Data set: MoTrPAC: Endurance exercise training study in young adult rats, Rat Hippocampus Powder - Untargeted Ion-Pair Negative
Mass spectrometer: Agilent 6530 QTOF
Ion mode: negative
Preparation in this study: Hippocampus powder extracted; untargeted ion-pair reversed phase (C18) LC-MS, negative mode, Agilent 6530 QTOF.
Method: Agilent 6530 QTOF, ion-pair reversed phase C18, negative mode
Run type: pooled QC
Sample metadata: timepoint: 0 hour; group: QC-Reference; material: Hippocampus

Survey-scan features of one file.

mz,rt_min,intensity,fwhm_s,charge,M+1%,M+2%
1108.716,15.80,1.8e3,6,1,48,-
519.192,15.80,1.4e3,4,-,-,-
535.475,15.80,1.3e3,4,-,-,-
635.527,15.80,1.1e3,7,-,-,-
548.344,15.80,1.1e3,8,-,-,-
473.360,15.80,1.1e3,11,-,-,-
401.899,15.82,2.9e3,17,-,-,-
790.596,15.82,2.8e3,6,1,66,-
513.242,15.82,2.2e3,4,-,-,-
516.217,15.82,1.9e3,5,-,-,-
713.297,15.82,1.3e3,9,-,-,-
536.360,15.82,1.0e3,9,-,-,-
472.004,15.83,4.3e3,17,-,-,-
593.020,15.83,2.1e3,13,-,-,-
598.970,15.83,1.5e3,16,-,-,-
1051.516,15.83,1.2e3,14,1,75,-
469.029,15.85,4.6e3,16,1,16,-
513.991,15.85,2.2e3,16,-,-,-
953.041,15.85,2.1e3,15,-,-,-
610.371,15.85,1.2e3,8,-,-,-
395.951,15.85,1.1e3,9,-,-,-
720.988,15.85,1.0e3,13,-,-,-
566.382,15.87,4.7e3,7,1,41,-
486.876,15.87,4.0e3,16,-,-,-
477.952,15.87,2.3e3,14,-,-,-
317.249,15.87,1.7e3,6,-,-,-
654.457,15.87,1.7e3,10,-,-,-
392.975,15.87,1.5e3,15,-,-,-
868.065,15.87,1.5e3,31,-,-,-
633.035,15.87,1.4e3,15,-,-,-
654.337,15.87,1.3e3,7,-,-,-
552.370,15.87,1.3e3,9,-,-,-
480.927,15.87,1.2e3,14,-,-,-
739.311,15.87,1.0e3,5,-,-,-
231.944,15.88,2.8e3,10,-,-,-
595.995,15.88,2.3e3,13,-,-,-
551.032,15.88,2.3e3,15,-,-,-
715.414,15.88,2.3e3,7,-,-,-
491.321,15.88,2.1e3,14,-,-,-
638.984,15.88,1.9e3,9,-,-,-
1122.998,15.88,1.8e3,18,1,31,-
677.999,15.88,1.7e3,14,-,-,-
877.502,15.88,1.5e3,6,1,70,-
678.455,15.88,1.4e3,13,1,46,-
492.322,15.88,1.2e3,23,1,48,-
909.268,15.88,1.2e3,5,-,-,-
1124.209,15.88,1.1e3,15,-,-,-
648.385,15.88,1.1e3,5,-,-,-
574.454,15.88,1.1e3,14,-,-,-
390.000,15.90,3.2e3,15,-,-,-
475.204,15.90,2.6e3,6,1,40,-
551.258,15.90,1.8e3,6,-,-,-
571.347,15.90,1.8e3,6,-,-,-
1038.020,15.90,1.8e3,15,-,-,-
636.237,15.90,1.6e3,5,-,-,-
511.017,15.90,1.5e3,18,-,-,-
680.972,15.90,1.5e3,14,-,-,-
824.294,15.90,1.3e3,6,-,-,-
377.190,15.90,1.2e3,23,-,-,-
715.487,15.90,1.2e3,4,-,-,-
481.123,15.90,1.1e3,14,-,-,-
607.469,15.90,1.1e3,4,-,-,-
340.209,15.92,4.3e3,5,-,-,-
633.485,15.92,3.4e3,6,1,58,-
554.007,15.92,3.0e3,15,-,-,-
556.982,15.92,2.5e3,13,-,-,-
557.206,15.92,2.0e3,6,-,-,-
225.994,15.92,1.7e3,14,-,-,-
627.366,15.92,1.2e3,7,1,44,-
683.947,15.92,1.2e3,12,-,-,-
519.403,15.92,1.1e3,6,-,-,-
560.183,15.92,1.1e3,5,-,-,-
821.450,15.92,1.1e3,5,-,-,-
387.026,15.93,3.8e3,17,-,-,-
820.218,15.93,3.6e3,5,1,40,-
990.174,15.93,3.2e3,5,-,-,-
905.197,15.93,2.9e3,5,-,-,-
554.233,15.93,2.5e3,6,-,-,-
1012.183,15.93,1.8e3,8,-,-,-
624.391,15.93,1.5e3,6,-,-,-
473.363,15.93,1.1e3,23,-,-,-
667.624,15.95,2.3e3,16,-,-,-
1075.154,15.95,2.1e3,5,-,-,-
647.291,15.95,2.1e3,6,-,-,-
494.327,15.95,1.8e3,9,-,-,-
495.306,15.95,1.7e3,10,-,-,-
499.366,15.95,1.7e3,5,-,-,-
516.966,15.95,1.6e3,14,-,-,-
636.010,15.95,1.6e3,17,-,-,-
732.267,15.95,1.5e3,5,-,-,-
1160.129,15.95,1.5e3,5,-,-,-
601.945,15.95,1.3e3,7,-,-,-
575.468,15.95,1.1e3,19,-,-,-
1088.651,15.97,3.9e3,5,1,52,-
644.318,15.97,3.2e3,5,-,-,-
283.264,15.97,2.8e3,11,1,25,-
727.643,15.97,2.2e3,17,1,56,-
919.314,15.97,2.1e3,4,-,-,-
1173.630,15.97,2.0e3,5,-,-,-
910.614,15.97,1.4e3,10,-,-,-
650.372,15.97,1.3e3,5,-,-,-
805.625,15.97,1.2e3,12,-,-,-
563.358,15.97,1.2e3,8,-,-,-
1004.293,15.97,1.1e3,12,-,-,-
837.311,15.98,4.4e3,11,1,26,-
523.329,15.98,4.1e3,5,1,29,-
831.362,15.98,2.9e3,7,1,42,-
834.337,15.98,2.7e3,10,1,43,-
922.288,15.98,2.1e3,14,-,-,-
916.339,15.98,1.9e3,7,-,-,-
828.387,15.98,1.8e3,5,-,-,-
848.546,15.98,1.4e3,13,1,58,-
834.532,15.98,1.4e3,9,-,-,-
835.542,15.98,1.3e3,12,1,70,-
913.365,15.98,1.3e3,7,-,-,-
441.249,15.98,1.2e3,5,-,-,-
508.341,16.00,4.9e3,8,1,36,-
143.991,16.00,3.6e3,23,-,-,-
1190.720,16.00,3.3e3,6,1,73,28
758.532,16.00,2.6e3,6,1,29,-
637.468,16.00,1.9e3,4,1,59,-
365.265,16.00,1.4e3,9,-,-,-
668.443,16.00,1.3e3,12,-,-,-
558.332,16.02,3.5e3,8,1,33,34
293.248,16.02,3.5e3,5,-,-,-
584.249,16.02,1.7e3,8,-,-,-
1188.747,16.02,1.4e3,6,-,-,-
424.220,16.02,1.3e3,7,-,-,-
561.356,16.02,1.2e3,53,-,-,-
923.866,16.03,2.6e3,7,1,54,-
510.165,16.03,2.4e3,9,-,-,-
1141.801,16.03,2.1e3,6,1,75,-
509.396,16.03,1.5e3,7,-,-,-
687.540,16.03,1.4e3,13,-,-,-
687.588,16.03,1.4e3,5,-,-,-
1033.529,16.03,1.2e3,8,1,72,-
571.471,16.03,1.1e3,5,-,-,-
549.343,16.05,3.8e3,7,1,46,-
948.554,16.05,3.4e3,8,1,66,19
594.394,16.05,3.1e3,6,1,41,-
595.538,16.05,2.6e3,8,1,40,-
1030.555,16.05,2.4e3,8,1,52,-
630.390,16.05,1.8e3,6,-,-,-
665.473,16.05,1.7e3,11,-,-,-
674.171,16.05,1.7e3,8,-,-,-
545.489,16.05,1.4e3,8,-,-,-
313.191,16.05,1.1e3,7,-,-,-
583.246,16.07,4.8e3,9,-,-,-
782.440,16.07,4.4e3,6,-,-,-
785.414,16.07,2.3e3,6,1,56,-
1027.581,16.07,2.2e3,8,-,-,-
1089.898,16.07,2.2e3,5,1,98,-
896.660,16.07,2.2e3,6,1,62,-
414.359,16.07,2.1e3,9,-,-,-
627.412,16.07,1.7e3,6,-,-,-
702.641,16.07,1.7e3,6,-,-,-
1171.901,16.07,1.6e3,4,-,-,-
506.420,16.07,1.6e3,7,-,-,-
864.442,16.07,1.5e3,6,-,-,-
1024.606,16.07,1.4e3,7,1,76,-
861.467,16.07,1.3e3,5,-,-,-
1007.268,16.07,1.2e3,12,-,-,-
1002.844,16.07,1.2e3,8,-,-,-
542.515,16.07,1.2e3,7,-,-,-
978.660,16.08,2.6e3,6,1,58,-
703.412,16.08,2.5e3,7,1,35,-
323.220,16.08,2.1e3,7,-,-,-
668.224,16.08,2.0e3,9,1,38,-
398.175,16.08,1.7e3,7,-,-,-
867.418,16.08,1.5e3,5,-,-,-
724.695,16.08,1.3e3,4,-,-,-
738.731,16.08,1.1e3,5,-,-,-
589.195,16.10,4.0e3,9,1,31,-
592.168,16.10,2.6e3,8,-,-,-
671.196,16.10,2.3e3,9,-,-,-
677.147,16.10,1.5e3,8,-,-,-
528.474,16.10,1.3e3,19,-,-,-
657.476,16.10,1.2e3,19,-,-,-
568.317,16.10,1.1e3,53,-,-,-
595.494,16.12,4.6e3,18,1,42,-
609.487,16.12,4.6e3,5,1,53,-
726.451,16.12,4.5e3,4,-,-,-
608.393,16.12,2.7e3,5,-,-,-
611.368,16.12,2.5e3,6,-,-,-
723.478,16.13,4.7e3,5,1,47,-
945.712,16.13,3.9e3,3,-,-,-
971.594,16.13,3.3e3,7,1,49,-
352.244,16.13,1.4e3,21,-,-,-
729.427,16.13,1.1e3,4,-,-,-
974.569,16.13,1.0e3,11,-,-,-
854.628,16.15,3.7e3,6,1,58,-
1108.849,16.15,3.6e3,7,1,69,30
968.619,16.15,2.5e3,7,-,-,-
1027.857,16.15,1.5e3,12,1,90,-
498.244,16.15,1.3e3,7,-,-,-
1021.742,16.16,4.2e3,6,1,75,26
974.708,16.16,3.9e3,10,1,67,-
381.173,16.16,3.3e3,8,-,-,-
613.525,16.16,3.1e3,6,1,46,-
720.479,16.16,2.8e3,6,-,-,-
349.236,16.16,2.5e3,11,-,-,-
621.159,16.16,2.1e3,11,-,-,-
621.558,16.16,2.0e3,11,-,-,-
685.519,16.16,1.9e3,5,1,65,-
1190.851,16.16,1.8e3,6,1,84,-
840.418,16.16,1.6e3,11,-,-,-
830.627,16.16,1.5e3,7,1,66,-
132.923,16.16,1.5e3,18,-,-,-
513.176,16.16,1.3e3,5,-,-,-
754.672,16.18,3.1e3,8,1,62,-
799.509,16.18,2.8e3,6,1,44,-
400.149,16.18,2.3e3,7,-,-,-
532.437,16.18,2.1e3,11,-,-,-
802.482,16.18,1.8e3,5,1,57,-
382.175,16.18,1.6e3,7,-,-,-
1103.745,16.18,1.4e3,5,-,-,-
1138.707,16.18,1.3e3,8,-,-,-
623.362,16.18,1.3e3,10,-,-,-
923.425,16.18,1.3e3,8,-,-,-
913.500,16.18,1.2e3,6,1,61,-
1141.683,16.18,1.2e3,9,-,-,-
788.141,16.18,1.2e3,10,-,-,-
431.237,16.18,1.1e3,12,-,-,-
1193.960,16.20,3.9e3,8,1,80,41
1056.706,16.20,3.1e3,9,1,78,26
646.428,16.20,2.9e3,6,-,-,-
429.210,16.20,2.7e3,5,-,-,-
279.514,16.20,2.2e3,7,-,-,-
916.472,16.20,2.0e3,8,-,-,-
1135.733,16.20,2.0e3,6,1,66,-
776.582,16.20,1.6e3,11,-,-,-
317.226,16.20,1.2e3,8,-,-,-
1026.198,16.20,1.2e3,5,-,-,-
661.474,16.20,1.1e3,7,-,-,-
834.471,16.21,4.9e3,10,1,53,-
424.191,16.21,2.2e3,11,-,-,-
919.449,16.21,2.0e3,9,1,62,-
682.427,16.21,1.7e3,8,-,-,-
679.445,16.21,1.4e3,8,-,-,-
568.529,16.21,1.3e3,9,-,-,-
440.375,16.21,1.2e3,9,-,-,-
713.560,16.21,1.2e3,7,-,-,-
901.683,16.21,1.0e3,4,1,60,-
561.358,16.21,1.0e3,22,-,-,-
922.421,16.23,2.2e3,9,-,-,-
535.411,16.23,2.1e3,12,-,-,-
571.505,16.23,1.2e3,10,-,-,-
1139.703,16.23,1.1e3,7,-,-,-
782.189,16.23,1.1e3,9,-,-,-
341.206,16.23,1.0e3,6,-,-,-
622.561,16.23,1.0e3,11,-,-,-
837.444,16.25,3.9e3,11,1,51,-
612.547,16.25,3.0e3,13,-,-,-
694.239,16.25,2.8e3,12,1,43,-
949.879,16.25,2.4e3,13,1,91,48
697.213,16.25,2.2e3,12,1,41,-
700.187,16.25,2.1e3,13,1,40,-
450.236,16.25,1.5e3,12,-,-,-
554.347,16.25,1.5e3,30,-,-,-
890.594,16.25,1.5e3,6,-,-,-
1059.683,16.25,1.2e3,8,-,-,-
776.241,16.25,1.1e3,12,-,-,-
618.184,16.26,3.8e3,12,1,35,-
452.207,16.26,3.1e3,12,-,-,-
691.263,16.26,2.5e3,10,1,44,-
818.627,16.26,2.1e3,7,-,-,-
768.552,16.26,1.8e3,7,1,74,-
62.986,16.26,1.2e3,11,-,-,-
536.181,16.28,4.0e3,13,-,-,-
658.489,16.28,3.1e3,20,-,-,-
634.271,16.28,3.0e3,8,-,-,-
546.316,16.28,2.9e3,7,-,-,-
703.162,16.28,2.1e3,12,1,35,-
889.202,16.28,1.7e3,6,1,42,-
969.721,16.28,1.4e3,41,-,-,-
521.419,16.28,1.0e3,12,-,-,-
719.247,16.30,3.6e3,6,-,-,-
804.223,16.30,2.3e3,6,-,-,-
974.180,16.30,1.6e3,6,-,-,-
1059.157,16.30,1.5e3,7,-,-,-
418.298,16.30,1.5e3,6,-,-,-
706.136,16.30,1.4e3,12,-,-,-
628.323,16.30,1.1e3,7,-,-,-
501.394,16.31,1.6e3,10,-,-,-
655.489,16.31,1.5e3,6,-,-,-
373.295,16.33,1.4e3,5,-,-,-
659.491,16.33,1.3e3,20,-,-,-
792.600,16.33,1.2e3,5,-,-,-
436.230,16.35,2.8e3,7,-,-,-
566.383,16.35,1.6e3,9,-,-,-
569.359,16.36,2.0e3,12,-,-,-
644.936,16.36,1.2e3,5,-,-,-
611.502,16.38,3.0e3,5,-,-,-
868.063,16.38,2.3e3,40,-,-,-
444.316,16.38,1.8e3,10,-,-,-
589.520,16.38,1.5e3,5,-,-,-
444.247,16.38,1.2e3,7,-,-,-
477.219,16.40,4.6e3,8,-,-,-
443.248,16.40,2.3e3,8,-,-,-
913.583,16.40,1.3e3,7,1,87,-
556.248,16.41,3.8e3,7,1,32,-
615.535,16.41,3.3e3,5,1,35,-
553.273,16.41,2.8e3,9,-,-,-
722.494,16.41,2.7e3,5,1,41,-
830.628,16.41,2.1e3,6,1,50,-
641.226,16.41,2.0e3,9,-,-,-
638.252,16.41,1.6e3,7,-,-,-
489.176,16.41,1.5e3,9,-,-,-
684.348,16.41,1.3e3,7,-,-,-
468.287,16.41,1.3e3,21,-,-,-
506.244,16.41,1.2e3,8,-,-,-
644.199,16.41,1.1e3,9,-,-,-
596.393,16.43,4.3e3,10,1,51,-
559.223,16.43,3.2e3,7,-,-,-
719.520,16.43,2.1e3,5,1,63,-
975.897,16.43,1.6e3,6,1,70,46
683.948,16.43,1.6e3,39,-,-,-
854.302,16.43,1.3e3,12,-,-,-
467.288,16.45,2.0e3,11,-,-,-
562.199,16.45,1.3e3,6,-,-,-
635.277,16.45,1.2e3,13,-,-,-
599.502,16.46,4.5e3,8,1,40,-
357.280,16.46,3.2e3,10,-,-,-
386.328,16.46,2.4e3,7,-,-,-
861.503,16.46,2.3e3,6,1,35,-
681.505,16.46,1.3e3,8,-,-,-
954.253,16.46,1.2e3,33,-,-,-
651.601,16.46,1.2e3,5,-,-,-
935.517,16.46,1.2e3,33,1,49,-
736.055,16.46,1.1e3,35,-,-,-
297.153,16.48,3.6e3,82,-,-,-
439.204,16.48,2.1e3,10,-,-,-
850.542,16.48,1.7e3,34,-,-,-
580.342,16.48,1.5e3,5,-,-,-
684.479,16.48,1.4e3,6,-,-,-
1054.701,16.48,1.1e3,38,-,-,-
521.207,16.50,2.2e3,7,-,-,-
399.322,16.50,1.8e3,18,-,-,-
225.994,16.50,1.1e3,15,-,-,-
1083.724,16.50,1.1e3,39,-,-,-
561.486,16.51,3.8e3,6,1,50,-
518.232,16.51,2.9e3,7,1,48,-
539.504,16.51,2.5e3,5,-,-,-
417.322,16.51,2.5e3,9,-,-,-
515.258,16.51,2.3e3,7,1,34,-
937.581,16.51,1.9e3,8,1,67,-
934.514,16.51,1.8e3,35,-,-,-
600.236,16.51,1.5e3,10,-,-,-
597.261,16.51,1.4e3,10,-,-,-
481.124,16.51,1.3e3,22,-,-,-
603.212,16.51,1.2e3,5,-,-,-
728.459,16.51,1.2e3,7,-,-,-
1122.995,16.53,2.4e3,33,-,-,-
643.490,16.53,1.4e3,6,-,-,-
861.554,16.53,1.4e3,8,-,-,-
731.429,16.53,1.3e3,4,-,-,-
851.540,16.53,1.2e3,30,-,-,-
937.882,16.53,1.1e3,8,1,94,-
568.879,16.53,1.0e3,42,-,-,-
748.484,16.55,1.5e3,8,-,-,-
524.181,16.55,1.2e3,6,-,-,-
132.923,16.55,1.1e3,36,-,-,-
305.023,16.56,2.5e3,36,-,-,-
377.191,16.56,2.0e3,37,-,-,-
685.490,16.56,1.8e3,12,-,-,-
689.896,16.56,1.3e3,20,-,-,-
459.328,16.58,2.1e3,9,-,-,-
402.298,16.58,1.9e3,42,-,-,-
559.956,16.58,1.6e3,45,-,-,-
720.988,16.58,1.2e3,40,-,-,-
760.002,16.58,1.1e3,29,-,-,-
723.961,16.58,1.1e3,38,-,-,-
997.741,16.58,1.0e3,45,-,-,-
143.991,16.60,3.6e3,39,-,-,-
595.995,16.60,3.3e3,44,-,-,-
849.537,16.60,2.9e3,31,-,-,-
477.953,16.60,2.3e3,33,-,-,-
480.927,16.60,1.6e3,28,-,-,-
651.079,16.60,1.1e3,35,-,-,-
380.242,16.61,4.7e3,7,-,-,-
390.000,16.61,4.6e3,41,1,15,-
474.978,16.61,4.5e3,42,-,-,-
551.032,16.61,2.8e3,46,-,-,-
571.373,16.61,2.4e3,11,-,-,-
516.967,16.61,2.3e3,40,-,-,-
392.975,16.61,2.2e3,23,-,-,-
636.010,16.61,2.0e3,45,-,-,-
1039.231,16.61,1.7e3,12,-,-,-
633.035,16.61,1.5e3,44,-,-,-
495.299,16.61,1.4e3,39,-,-,-
1189.443,16.61,1.3e3,29,-,-,-
377.267,16.63,4.8e3,7,1,31,-
492.320,16.63,2.3e3,27,1,36,-
462.246,16.63,2.0e3,7,-,-,-
459.270,16.63,1.9e3,7,-,-,-
953.041,16.63,1.9e3,35,-,-,-
225.994,16.63,1.9e3,6,-,-,-
1124.209,16.63,1.6e3,12,-,-,-
1019.490,16.63,1.5e3,35,-,-,-
572.314,16.63,1.3e3,12,-,-,-
